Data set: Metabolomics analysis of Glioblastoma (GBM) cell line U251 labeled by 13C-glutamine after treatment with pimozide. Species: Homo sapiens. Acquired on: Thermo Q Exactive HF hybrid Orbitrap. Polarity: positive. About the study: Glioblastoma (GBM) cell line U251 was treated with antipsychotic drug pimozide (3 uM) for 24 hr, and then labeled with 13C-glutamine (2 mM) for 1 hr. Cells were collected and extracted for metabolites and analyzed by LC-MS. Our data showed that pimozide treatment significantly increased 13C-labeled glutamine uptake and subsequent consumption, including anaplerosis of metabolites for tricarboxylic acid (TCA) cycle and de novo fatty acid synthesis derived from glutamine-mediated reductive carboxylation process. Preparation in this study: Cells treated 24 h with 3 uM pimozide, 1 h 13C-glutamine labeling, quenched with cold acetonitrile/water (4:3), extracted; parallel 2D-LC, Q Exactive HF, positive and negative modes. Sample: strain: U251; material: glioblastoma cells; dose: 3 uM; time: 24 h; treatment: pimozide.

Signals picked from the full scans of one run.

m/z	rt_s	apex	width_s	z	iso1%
254.211	1082	3.3e5	2	1	15
236.164	1084	1.1e6	3	1	14
310.200	1085	1.8e5	2	1	16
145.122	1087	4.8e5	2	1	10
231.195	1087	5.8e5	2	1	12
253.177	1087	5.1e5	3	1	16
127.111	1087	4.6e5	2	-	-
286.200	1087	2.6e5	3	1	17
299.122	1087	2.5e5	2	1	17
195.137	1087	2.3e5	4	1	11
293.114	1087	2.2e5	2	1	17
284.185	1087	1.9e5	2	1	18
295.189	1087	1.9e5	14	-	-
277.140	1087	5.9e5	3	1	16
141.091	1087	2.7e5	3	-	-
123.080	1088	1.2e6	4	1	6
181.122	1088	2.9e5	4	1	13
263.163	1089	5.9e5	3	1	17
186.221	1090	7.3e5	15	1	13
251.163	1090	1.9e5	7	1	14
92.037	1090	2.2e5	2	-	-
267.195	1090	3.0e5	3	1	13
318.190	1091	2.6e5	5	1	22
172.169	1091	1.3e6	3	1	11
225.148	1091	1.1e6	2	1	15
282.205	1091	8.4e5	2	1	17
199.169	1092	4.2e5	6	1	13
283.190	1094	2.9e5	6	1	15
266.232	1095	5.1e5	4	1	16
241.179	1095	4.4e5	6	1	14
271.188	1095	3.5e5	5	-	-
258.206	1095	2.2e5	5	-	-
137.096	1096	2.3e5	4	-	-
197.117	1096	4.2e5	3	1	13
233.174	1097	2.3e5	2	1	13
346.221	1097	2.3e5	7	1	20
294.226	1098	1.4e6	2	1	18
277.200	1098	7.5e5	2	1	14
171.138	1098	7.2e5	2	1	10
299.182	1099	9.7e5	2	1	16
183.138	1102	2.1e5	3	-	-
302.195	1102	2.3e5	5	1	18
198.185	1106	2.5e5	2	1	11
235.132	1107	1.1e6	6	1	16
274.201	1107	3.5e5	5	1	18
253.179	1108	5.9e5	9	1	15
149.023	1109	4.0e5	3	1	8
177.054	1109	2.9e5	3	1	13
223.096	1109	2.7e5	3	1	14
294.227	1109	3.0e5	3	-	-
299.182	1109	2.6e5	3	-	-
338.252	1111	2.0e5	3	1	22
256.190	1112	1.2e6	2	1	16
239.163	1112	1.1e6	4	1	15
217.122	1112	1.9e5	3	1	19
139.111	1114	2.5e5	3	-	-
121.101	1114	3.3e5	3	1	11
197.153	1115	6.0e5	3	1	13
327.007	1115	4.5e5	4	1	10
139.988	1115	1.8e5	66	-	-
209.153	1118	1.2e6	2	1	15
179.106	1118	3.1e5	3	1	13
311.183	1118	2.5e5	3	1	17
196.169	1119	4.0e5	3	1	13
413.057	1119	2.5e5	3	-	-
272.221	1121	9.5e5	3	1	16
237.184	1121	6.6e5	3	1	17
277.177	1121	4.2e5	3	1	16
376.258	1123	4.2e5	2	1	22
228.195	1123	2.9e5	4	1	13
409.174	1123	6.0e5	2	1	20
387.192	1123	5.0e5	2	1	21
309.205	1123	3.1e5	3	1	18
404.219	1124	2.9e5	2	1	28
269.209	1124	3.3e5	3	1	15
186.185	1125	1.9e5	3	-	-
213.185	1125	7.4e5	3	1	13
184.985	1126	2.1e5	102	-	-
230.247	1128	4.6e5	10	1	16
468.308	1128	2.1e5	2	1	26
311.182	1129	2.1e5	3	1	17
432.237	1130	5.2e5	4	1	27
415.211	1130	2.2e5	4	1	28
437.192	1130	1.9e5	3	1	24
113.059	1131	7.7e5	3	1	4
301.164	1131	7.5e5	3	1	18
323.145	1131	7.3e5	4	1	16
200.237	1133	2.3e5	17	-	-
241.177	1138	3.8e5	3	1	13
219.195	1138	2.4e5	2	1	12
335.218	1138	4.8e5	4	1	20
304.299	1138	1.3e6	3	1	24
313.236	1138	2.6e5	5	-	-
263.221	1140	1.8e5	2	-	-
280.248	1140	2.6e5	2	-	-
225.184	1140	2.9e5	3	1	16
269.172	1141	5.5e5	2	1	15
313.198	1142	2.1e5	2	1	16
308.243	1142	2.0e5	2	-	-
197.153	1142	1.8e5	7	-	-
251.164	1143	2.2e5	4	-	-
310.200	1144	1.3e6	2	1	18
198.185	1145	3.4e5	3	1	12
332.278	1148	2.8e5	3	1	20
337.234	1148	2.1e5	3	-	-
199.001	1149	4.0e5	99	1	6
191.179	1149	3.9e5	3	1	16
272.258	1149	2.9e5	2	1	16
283.226	1149	2.5e5	2	1	13
265.216	1149	2.1e5	2	1	22
111.020	1149	2.0e5	10	-	-
195.101	1149	3.1e5	2	1	12
376.304	1151	1.9e5	3	1	23
298.200	1153	3.8e5	2	1	17
337.104	1154	7.5e5	2	1	21
200.200	1157	2.4e5	3	1	12
378.211	1158	1.8e5	2	1	25
210.157	1160	2.3e5	2	-	-
283.226	1162	1.9e5	6	1	18
289.237	1166	2.0e5	3	1	19
303.154	1166	2.3e5	2	1	14
145.122	1166	2.1e5	2	-	-
74.060	1167	2.4e5	131	-	-
354.284	1168	1.3e6	2	1	19
228.268	1168	3.5e5	20	-	-
317.267	1168	2.2e5	2	-	-
149.023	1170	2.7e5	2	1	10
251.127	1170	2.6e5	2	1	17
496.339	1171	2.1e5	2	1	30
332.330	1171	8.5e5	7	1	24
294.263	1173	2.3e5	3	-	-
241.216	1174	2.7e5	3	1	15
295.226	1175	3.5e5	4	1	19
216.922	1176	3.8e5	212	-	-
309.205	1176	3.0e5	4	1	19
92.037	1176	2.0e5	2	-	-
219.195	1176	5.5e5	2	1	12
236.221	1176	3.9e5	2	-	-
200.201	1177	1.1e6	2	-	-
325.200	1177	2.8e5	2	1	21
327.077	1180	9.7e5	2	1	21
372.135	1180	2.0e5	2	1	25
344.103	1180	1.9e5	2	1	21
496.339	1182	1.5e6	2	1	27
518.321	1182	2.2e5	2	1	27
98.984	1186	1.9e5	3	-	-
314.268	1187	4.7e5	4	-	-
297.241	1188	1.3e6	3	1	21
319.223	1188	4.7e5	4	1	19
342.299	1188	2.0e5	3	-	-
214.216	1188	3.1e5	2	1	13
325.142	1189	1.5e6	2	1	22
347.124	1189	5.5e5	2	1	23
207.116	1189	3.7e5	2	1	18
370.200	1189	2.4e5	2	1	27
179.085	1189	2.1e5	2	1	16
235.169	1193	4.7e5	2	1	15
109.101	1194	3.2e5	7	1	9
303.252	1194	2.2e5	3	1	22
365.135	1195	3.1e5	2	1	23
249.184	1195	3.9e5	2	-	-
522.355	1196	4.6e5	3	1	31
322.237	1198	4.8e5	2	1	20
315.135	1198	2.0e5	2	1	21
221.117	1198	3.7e5	2	1	12
360.361	1198	2.2e5	7	1	24
255.231	1199	3.2e5	3	1	17
200.201	1199	5.8e5	3	1	14
365.135	1202	1.5e6	5	1	22
221.153	1204	8.6e5	4	1	15
269.208	1204	2.8e5	3	1	14
163.075	1205	6.2e5	5	1	11
343.153	1205	6.1e5	5	1	23
308.279	1205	6.4e5	3	1	18
360.180	1205	4.8e5	5	1	24
291.252	1205	2.7e5	2	1	16
322.294	1205	6.0e5	3	1	20
267.231	1205	3.0e5	3	1	19
421.231	1205	2.1e5	2	1	25
352.305	1205	1.8e5	3	1	23
399.249	1205	9.6e5	2	1	19
305.268	1205	2.6e5	3	1	16
351.098	1207	1.2e6	3	1	22
358.200	1207	5.8e5	2	1	23
400.305	1208	3.3e5	2	1	24
361.234	1208	2.3e5	2	1	21
149.023	1208	1.1e6	2	1	9
356.278	1208	9.0e5	2	1	24
91.054	1208	5.0e5	2	1	9
205.086	1208	3.5e5	2	1	15
444.331	1208	2.2e5	2	-	-
214.216	1208	9.7e5	2	1	14
362.925	1209	3.4e5	69	-	-
283.224	1210	1.8e5	4	-	-
291.229	1216	1.3e6	3	1	20
286.273	1216	9.0e5	3	1	19
158.964	1216	3.8e5	95	-	-
64.016	1217	2.5e5	13	-	-
226.951	1217	1.5e6	85	-	-
302.143	1217	4.5e5	3	-	-
